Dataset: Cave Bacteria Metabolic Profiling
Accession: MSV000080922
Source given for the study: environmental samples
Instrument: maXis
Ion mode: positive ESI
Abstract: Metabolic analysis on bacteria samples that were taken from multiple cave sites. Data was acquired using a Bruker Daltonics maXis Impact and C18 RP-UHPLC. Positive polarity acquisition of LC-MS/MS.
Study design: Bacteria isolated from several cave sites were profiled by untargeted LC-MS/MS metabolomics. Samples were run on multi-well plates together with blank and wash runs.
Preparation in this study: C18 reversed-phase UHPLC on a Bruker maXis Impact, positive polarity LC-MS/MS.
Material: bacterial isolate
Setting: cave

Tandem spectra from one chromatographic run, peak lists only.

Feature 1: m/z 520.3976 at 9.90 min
149.0967 14
190.1231 11
191.1068 29
208.1344 9
209.1172 10
232.1316 9
236.1319 8
250.1431 100
251.1468 19
278.1383 24
296.1472 20
408.2717 14
409.2766 8
520.3977 47

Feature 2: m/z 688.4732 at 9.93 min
234.1477 12
244.1313 6
251.0905 9
262.1388 10
290.1385 13
308.1493 19
516.3292 10
576.3485 6
577.3563 6
610.4635 6
626.4340 6
628.4525 14
686.4530 12
688.4735 100

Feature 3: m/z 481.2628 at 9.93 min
87.0434 5
92.1094 5
135.1183 5
137.1407 7
147.1128 5
149.1309 6
165.9208 5
191.1813 5
235.0269 5
291.0051 7
319.3187 5
464.4230 5
478.2757 6
481.2615 100

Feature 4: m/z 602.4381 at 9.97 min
95.0845 2
207.1371 2
211.0346 2
376.1674 4
378.1848 8
488.2932 8
489.2983 2
490.3118 24
491.3222 5
491.3820 2
492.3216 2
572.8658 2
600.4236 27
602.4367 100

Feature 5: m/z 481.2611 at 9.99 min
95.0864 4
121.1175 4
132.1039 4
155.0688 5
158.0834 4
172.0966 8
173.0983 4
183.9859 4
237.1101 4
240.0853 4
269.1891 4
277.0899 4
479.2584 4
481.2617 100

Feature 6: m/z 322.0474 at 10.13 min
186.0075 15
215.0346 18
215.9868 8
227.9869 18
230.0017 20
230.9851 9
245.9959 36
248.0130 20
251.1252 8
260.0115 62
278.0215 94
290.0210 78
308.0317 100
322.0470 53

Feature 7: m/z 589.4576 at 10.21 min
133.1065 9
134.0275 8
151.1604 10
175.1063 11
221.1028 7
321.0655 8
455.9973 9
479.2774 8
521.5823 8
529.4565 9
541.4595 10
559.2656 7
587.4536 19
589.4586 100

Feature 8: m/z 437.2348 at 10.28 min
125.0985 10
136.0258 7
137.1316 7
147.1115 7
158.0785 8
177.0927 7
182.0659 8
188.0826 7
344.1145 6
360.2888 6
391.2079 7
393.3339 6
399.1822 7
437.2348 100

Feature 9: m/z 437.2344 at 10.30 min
101.0585 7
149.1340 7
152.1201 8
174.0900 7
178.0172 7
204.1102 7
234.1658 7
237.1195 8
347.3821 7
376.2601 7
389.3311 8
408.2928 7
435.2205 9
437.2366 100

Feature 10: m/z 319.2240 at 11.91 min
167.0204 12
172.0910 11
183.0097 14
201.0176 11
215.0325 23
215.9891 13
227.9867 16
245.9967 16
248.0129 29
260.0114 78
278.0235 68
290.0243 53
308.0322 100
319.2276 11

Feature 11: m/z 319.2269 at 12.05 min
183.0079 16
197.9729 10
215.0338 13
227.9852 27
230.0012 12
245.9970 28
248.0117 18
254.1068 9
260.0123 79
278.0215 88
290.0240 65
308.0350 100
317.1136 9
317.1891 10

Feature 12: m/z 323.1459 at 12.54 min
215.0337 11
216.0167 11
227.9869 22
230.0018 15
230.9829 21
245.9964 28
248.0081 38
260.0097 75
278.0216 88
279.0198 12
290.0219 75
291.0217 11
308.0312 100
323.1446 33

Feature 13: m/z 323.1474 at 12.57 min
186.0072 16
201.0173 11
215.0355 24
227.9870 18
229.9998 11
245.9961 24
248.0102 15
260.0125 47
261.0083 10
278.0235 67
290.0216 83
308.0333 100
309.0396 12
323.1476 43

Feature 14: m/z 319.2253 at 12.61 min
114.0383 7
159.1232 8
171.0123 8
186.0104 17
215.0368 9
227.9845 18
245.9966 33
248.0170 21
260.0120 97
261.0004 12
278.0228 86
290.0226 82
308.0336 100
317.1202 11

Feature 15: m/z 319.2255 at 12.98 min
172.0970 17
186.0067 14
197.9730 13
201.0172 15
215.0363 31
227.9834 14
230.0043 12
245.9923 43
248.0112 27
260.0114 81
275.2073 10
278.0208 92
290.0222 58
308.0315 100

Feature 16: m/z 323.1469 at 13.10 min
172.0967 24
186.0091 12
215.9872 11
227.9854 16
230.0013 15
245.9969 23
248.0116 28
251.1265 18
260.0132 95
278.0226 100
290.0219 84
308.0324 96
309.0369 17
323.1454 40

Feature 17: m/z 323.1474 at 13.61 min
87.0445 16
172.0972 18
197.9746 18
215.0344 26
227.9863 22
245.9971 39
251.1263 36
260.0118 100
261.0068 16
278.0222 85
279.0260 19
290.0226 100
308.0338 84
323.1465 38

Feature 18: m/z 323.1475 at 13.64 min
87.0439 9
115.9610 9
172.0971 16
215.0340 11
227.9871 16
230.0042 17
245.9967 35
248.0102 17
260.0113 76
261.0160 18
278.0211 100
290.0223 58
308.0330 91
323.1467 26
